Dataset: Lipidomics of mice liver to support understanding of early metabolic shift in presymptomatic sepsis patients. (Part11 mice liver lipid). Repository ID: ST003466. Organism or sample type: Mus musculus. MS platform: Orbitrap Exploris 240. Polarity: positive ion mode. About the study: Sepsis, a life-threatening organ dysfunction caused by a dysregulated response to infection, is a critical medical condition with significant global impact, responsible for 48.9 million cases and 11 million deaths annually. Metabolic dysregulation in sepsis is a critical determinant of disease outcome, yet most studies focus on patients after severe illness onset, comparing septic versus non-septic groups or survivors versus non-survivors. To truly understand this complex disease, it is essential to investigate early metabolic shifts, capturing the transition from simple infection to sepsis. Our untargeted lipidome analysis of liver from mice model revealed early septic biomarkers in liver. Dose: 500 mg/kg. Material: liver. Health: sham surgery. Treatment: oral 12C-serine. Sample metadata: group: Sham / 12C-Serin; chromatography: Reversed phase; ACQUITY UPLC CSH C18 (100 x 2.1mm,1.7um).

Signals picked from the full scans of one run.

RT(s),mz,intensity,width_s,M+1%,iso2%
60,850.542,9.1e5,5,51,17
60,442.295,5.7e5,3,-,-
60,396.332,5.0e5,5,24,-
60,468.308,4.6e5,3,-,-
60,369.206,3.0e5,3,-,-
60,550.329,2.5e5,3,-,-
61,674.505,6.3e5,4,41,-
61,425.775,2.9e5,5,71,-
61,630.479,6.3e5,5,46,-
61,472.342,2.6e5,3,-,-
61,633.350,2.2e5,3,-,-
61,355.070,1.8e5,6,-,-
61,485.357,1.4e5,8,-,-
61,313.237,1.4e5,3,-,-
61,628.195,1.1e5,13,-,-
62,548.275,6.8e5,3,-,-
62,628.292,6.4e5,3,36,-
62,564.240,4.7e5,3,33,-
62,682.291,3.8e5,4,-,-
62,385.274,3.6e5,3,-,-
62,398.327,2.1e5,3,-,-
62,654.296,2.0e5,6,-,-
62,485.388,1.9e5,8,-,-
62,554.324,1.8e5,3,-,-
62,331.248,1.6e5,7,-,-
63,582.296,9.4e5,4,39,-
63,586.453,7.5e5,4,30,-
63,418.353,5.1e5,3,-,-
63,395.277,4.6e5,4,-,-
63,355.284,4.4e5,3,-,-
63,275.201,3.8e5,5,-,-
63,448.415,2.8e5,3,-,-
63,696.279,2.7e5,5,-,-
63,411.251,1.6e5,5,-,-
63,441.361,1.5e5,8,-,-
63,804.490,1.5e5,18,-,-
63,716.437,1.4e5,12,-,-
63,245.100,1.3e5,8,-,-
63,344.228,1.2e5,13,-,-
63,220.935,1.2e5,21,-,-
63,476.307,1.1e5,9,-,-
63,542.426,8.8e5,5,31,-
63,446.399,8.2e5,4,28,-
63,781.982,6.1e5,5,89,-
63,521.657,3.9e5,5,84,-
64,223.064,1.1e6,4,-,-
64,604.293,8.5e5,3,30,-
64,434.170,7.8e5,3,38,-
64,371.101,7.1e5,3,21,16
64,299.062,5.6e5,4,-,-
64,658.291,5.4e5,3,-,-
64,203.086,4.3e5,6,-,-
64,427.068,4.3e5,3,-,-
64,411.094,4.2e5,2,22,-
64,298.082,4.0e5,3,-,-
64,371.240,3.0e5,6,-,-
64,672.279,2.7e5,3,-,-
64,274.274,2.6e5,4,-,-
64,630.296,2.6e5,3,-,-
64,640.287,2.2e5,2,-,-
64,656.254,2.0e5,3,-,-
64,281.051,2.0e5,5,-,-
64,554.289,1.6e5,4,-,-
64,227.448,1.6e5,7,-,-
64,225.061,1.5e5,3,-,-
64,734.249,1.3e5,3,-,-
64,277.216,1.1e5,6,-,-
65,389.112,9.5e5,3,31,-
65,498.400,7.5e5,5,28,-
65,448.342,5.4e5,3,33,-
65,540.239,3.5e5,3,41,-
65,225.043,2.1e5,5,-,-
65,782.985,1.9e5,5,-,-
65,299.079,1.6e5,3,-,-
65,379.305,1.6e5,3,-,-
65,321.623,1.4e5,2,-,-
65,524.275,4.6e5,3,-,-
65,361.274,4.3e5,3,-,-
65,233.190,2.6e5,2,-,-
65,592.330,1.9e5,3,-,-
65,670.197,1.5e5,3,-,-
66,454.374,7.3e5,5,24,-
66,452.277,5.4e5,3,-,-
66,564.296,4.4e5,3,32,-
66,335.279,4.3e5,3,-,-
66,620.358,3.5e5,3,30,-
66,352.306,1.9e5,9,-,-
66,547.268,1.1e5,3,-,-
67,424.342,1.2e6,3,30,-
67,335.133,2.1e5,6,-,-
67,732.547,1.8e5,5,-,-
67,337.274,1.6e5,3,-,-
67,528.309,3.8e5,3,21,-
67,291.253,3.1e5,3,-,-
67,688.522,2.0e5,5,55,-
67,500.275,1.4e5,3,-,-
67,393.321,1.3e5,4,-,-
68,410.348,4.8e5,5,26,-
68,530.288,1.9e5,4,28,-
69,482.324,6.5e5,4,22,-
